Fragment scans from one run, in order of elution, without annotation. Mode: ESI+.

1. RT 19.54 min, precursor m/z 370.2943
122.9972   100
154.0339   38
199.1625   19
98.0727   13
339.2709   9
81.0949   7
352.3582   4
217.1998   4
95.0214   3
285.7610   3
314.1773   2
310.0817   2
121.0696   2
124.0366   2

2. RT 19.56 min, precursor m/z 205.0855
148.8904   100
164.0149   46
104.0373   22
145.0298   14
105.1202   12
162.9741   8
146.9071   4
187.0863   4
81.0003   3

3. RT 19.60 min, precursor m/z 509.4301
356.2159   100
478.3404   34
154.1398   28
357.1913   5
491.3947   4
490.5858   4
449.4593   3
479.3602   2
123.0445   2
372.7449   2
492.2769   2

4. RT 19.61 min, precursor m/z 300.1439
283.0949   100
241.2184   52
282.2391   50
269.9690   47
226.1908   29
258.2003   19
242.2620   19
239.3026   16
169.1274   14
136.0273   13
243.2000   11
215.1805   11
247.2650   11
200.2572   10

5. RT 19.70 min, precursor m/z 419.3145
275.0176   100
127.0213   68
148.9109   43
293.1082   33
85.0675   23
167.0055   2

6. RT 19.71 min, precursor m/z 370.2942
123.0323   100
154.0830   36
199.0878   22
217.1436   8
98.0538   8
339.3015   6
95.0704   4
310.1923   4
121.1366   3
314.1087   3
217.9121   3
326.9991   2

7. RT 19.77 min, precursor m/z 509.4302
356.1937   100
478.3062   35
154.0640   32
357.2280   9
491.4485   9
123.0334   5
479.4559   4
472.9873   2
449.3214   2

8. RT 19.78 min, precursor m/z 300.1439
283.1422   100
282.3073   78
173.0499   54
259.0420   53
270.1281   50
258.1058   44
242.9957   38
200.1622   33
129.0585   28
170.0170   25
227.0511   23
159.0101   22
180.2193   18
171.1024   16

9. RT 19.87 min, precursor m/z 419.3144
275.0618   100
127.0225   76
148.9615   49
293.1459   35
85.0637   28
71.0963   9
273.7600   3
167.0464   2
272.8672   2

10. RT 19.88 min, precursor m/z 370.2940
123.0498   100
154.0885   36
199.0940   28
98.0921   9
217.1271   7
339.2589   5
352.2762   4
79.0757   3
353.1444   3
247.2256   3
310.2128   2
326.2600   2
149.0823   2

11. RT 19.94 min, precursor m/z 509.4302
356.2251   100
154.0115   25
478.3223   23
491.3871   5
357.2701   5
123.0757   2
479.2789   2
449.3674   2

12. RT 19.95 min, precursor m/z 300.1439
282.1826   100
283.0885   55
240.0805   43
199.1346   30
258.0251   30
199.8151   27
265.0999   21
242.9384   18
239.1191   18
178.9743   17
169.0349   16
285.7956   16
149.0800   14
101.0864   13

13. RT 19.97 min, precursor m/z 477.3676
460.2483   100
459.1660   75
419.3111   30
370.8455   18
351.0385   16
337.1646   16
417.3075   16
418.2108   14
391.6750   14
392.8571   13
359.2091   10
436.1010   9
306.9267   8
357.2375   8

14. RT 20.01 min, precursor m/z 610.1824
355.0696   100
221.0843   33
281.0512   22
285.0097   16
400.9844   16
266.9989   14
149.0449   13
415.0365   11
299.0615   10
239.0950   7
147.0657   6
326.9655   3
418.9949   3
344.9765   3

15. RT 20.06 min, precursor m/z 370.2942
123.0144   100
154.0196   47
199.1287   24
98.1341   8
217.0345   8
339.2850   8
352.2640   3
310.3786   3
121.1224   3
95.0241   3
353.2401   3
312.1573   3
312.8174   3
334.0649   2

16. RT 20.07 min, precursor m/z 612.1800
357.0675   100
355.0696   64
356.0704   44
221.0842   38
281.0512   21
402.9824   19
149.0448   18
283.0481   16
223.0808   16
285.0093   15
417.0340   15
266.9988   14
147.0656   11
222.0849   11

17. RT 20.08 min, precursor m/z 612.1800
357.0616   100
355.0617   55
356.0856   40
579.0952   7
373.0895   6
283.0728   6
221.0642   4
281.0839   4
595.1819   4
371.1466   3
223.0789   2
267.0995   2

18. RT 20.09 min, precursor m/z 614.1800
357.0677   100
359.0655   58
358.0679   44
356.0706   28
221.0843   27
223.0806   26
355.0698   21
283.0482   21
149.0448   16
287.0068   14
404.9805   13
268.9956   13
222.0851   13
402.9821   12

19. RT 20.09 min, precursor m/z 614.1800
357.1134   100
359.0728   68
358.0928   47
356.1003   26
355.0877   22
597.3587   8
581.1035   8
373.1977   6
283.0746   5
223.1051   4
375.0869   4
268.9925   4
221.0415   3
374.1273   3

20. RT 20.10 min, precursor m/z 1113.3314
815.6556   100
1029.9905   70
1029.0337   64
1056.4246   56
1095.8698   50
631.4576   48
762.6154   42
1061.4656   31
1080.2177   29
977.8655   29
842.6137   29
1096.5638   29
1065.2754   27
969.8066   26

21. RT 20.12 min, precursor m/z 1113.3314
1095.6125   100
1053.5598   84
936.7366   55
1052.4849   51
1069.4612   40
1077.8411   38
1055.5404   35
970.5195   34
671.4471   34
1077.2131   31
1104.0216   30
1028.0427   29
598.7059   28
1070.4346   28

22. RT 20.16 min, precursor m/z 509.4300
356.2379   100
478.3243   29
154.0667   26
449.2662   5
357.2166   5
424.4979   3
491.4561   3
123.0493   3

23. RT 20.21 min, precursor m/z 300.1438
283.2461   100
282.2895   43
240.2939   23
199.0535   20
155.1087   13
243.9498   13
258.8560   11
108.0237   9
270.0970   5
291.2586   5
242.9541   4
215.0793   4
128.8467   3

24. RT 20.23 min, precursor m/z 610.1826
355.0695   100
221.0842   33
281.0510   21
400.9841   16
285.0096   15
266.9987   14
149.0448   12
299.0612   11
415.0365   10
147.0656   7
239.0950   7
418.9950   3
326.9652   3
344.9757   3

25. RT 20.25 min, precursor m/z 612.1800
357.0674   100
355.0695   60
221.0842   38
356.0700   36
281.0508   20
402.9820   19
149.0448   18
283.0478   17
223.0805   16
285.0094   14
417.0339   13
266.9984   12
287.0069   12
299.0616   11

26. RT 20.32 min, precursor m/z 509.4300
356.2310   100
478.3349   27
154.0592   26
357.2612   5
491.3253   5
479.3036   4
449.6534   3
123.0762   2

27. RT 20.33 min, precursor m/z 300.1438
240.2032   100
282.2826   84
242.7842   57
181.1812   52
122.9826   42
169.1030   29
173.0321   26
157.0981   26
101.1193   24
255.7784   20
264.0151   14
172.1903   10
81.0716   9

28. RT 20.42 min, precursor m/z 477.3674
460.2372   100
459.4656   77
419.1181   27
458.5431   22
442.5441   21
392.0295   20
254.0742   19
417.0993   19
435.0986   19
342.0903   18
359.0881   18
392.7714   16
418.1631   16
337.2494   14

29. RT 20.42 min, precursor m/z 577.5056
149.0232   100
193.0492   72
533.1080   14
577.4979   12
385.0920   9
150.0272   6
194.0520   6
109.1014   4
95.0850   4
240.1048   4
534.1088   3
538.1248   3
221.0590   3
519.5282   3

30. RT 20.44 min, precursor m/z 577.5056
559.4515   100
560.4158   70
558.4341   43
433.2279   42
265.3196   37
519.3823   36
405.1358   29
517.2969   28
149.0252   26
492.8902   21
193.0277   19
569.2240   17
516.6857   16
377.1634   16

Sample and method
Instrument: LTQ Velos ETD
Study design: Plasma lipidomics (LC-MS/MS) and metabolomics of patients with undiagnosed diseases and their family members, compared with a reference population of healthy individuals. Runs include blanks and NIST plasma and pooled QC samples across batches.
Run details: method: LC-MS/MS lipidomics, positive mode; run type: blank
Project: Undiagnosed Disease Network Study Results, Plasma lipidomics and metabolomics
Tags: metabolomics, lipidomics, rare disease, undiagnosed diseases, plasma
